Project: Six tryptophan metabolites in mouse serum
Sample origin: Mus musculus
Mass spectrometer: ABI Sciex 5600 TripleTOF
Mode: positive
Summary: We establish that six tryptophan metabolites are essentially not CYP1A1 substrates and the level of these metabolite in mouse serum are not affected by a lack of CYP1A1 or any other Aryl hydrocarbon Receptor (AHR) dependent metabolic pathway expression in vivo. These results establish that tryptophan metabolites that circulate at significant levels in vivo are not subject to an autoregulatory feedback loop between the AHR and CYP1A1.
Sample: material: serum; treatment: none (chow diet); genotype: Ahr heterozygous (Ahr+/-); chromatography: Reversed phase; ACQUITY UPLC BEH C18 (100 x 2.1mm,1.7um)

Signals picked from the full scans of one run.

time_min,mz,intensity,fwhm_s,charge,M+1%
2.55,233.1141,1.8e2,16,-,-
2.55,279.0952,1.7e2,28,-,-
2.55,145.0488,1.4e2,28,-,-
2.55,233.9819,1.1e2,26,-,-
2.59,328.0912,2.4e2,13,-,-
2.59,182.9627,1.2e2,44,-,-
2.59,390.1495,1.2e2,16,-,-
2.59,159.9640,1.1e2,54,-,-
2.59,71.9287,7.9e1,65,-,-
2.64,655.1684,8.6e2,10,-,-
2.64,657.1657,2.2e2,13,-,-
2.64,313.1460,1.8e2,31,-,-
2.64,189.0860,1.8e2,10,-,-
2.68,139.0760,1.8e2,21,-,-
2.72,217.1180,7.6e2,16,-,-
2.72,477.1079,5.4e2,8,-,-
2.72,297.1078,2.5e2,10,-,-
2.72,122.0959,1.8e2,10,-,-
2.72,363.0781,1.5e2,41,-,-
2.72,230.0923,1.2e2,18,-,-
2.76,373.0984,6.6e2,18,-,-
2.76,354.1296,5.8e2,13,-,-
2.76,144.0654,5.0e2,21,-,-
2.76,185.0803,4.6e2,10,1,18
2.76,365.1390,1.2e2,10,-,-
2.76,121.0647,7.5e1,26,-,-
2.89,199.1080,6.7e2,13,-,-
2.94,118.0657,1.8e2,10,-,-
2.94,245.1004,1.1e2,18,-,-
2.98,368.1461,2.2e2,21,-,-
2.98,127.0386,2.0e2,10,-,-
2.98,171.0985,1.1e2,16,-,-
2.98,245.0794,1.1e2,13,-,-
2.98,262.8873,9.7e1,36,-,-
2.98,62.8651,9.1e1,26,-,-
2.98,77.3426,8.9e1,31,-,-
2.98,115.9632,7.4e1,21,-,-
2.98,84.9595,6.3e1,23,-,-
3.02,158.9610,7.0e2,67,-,-
3.02,169.0970,5.6e2,10,-,-
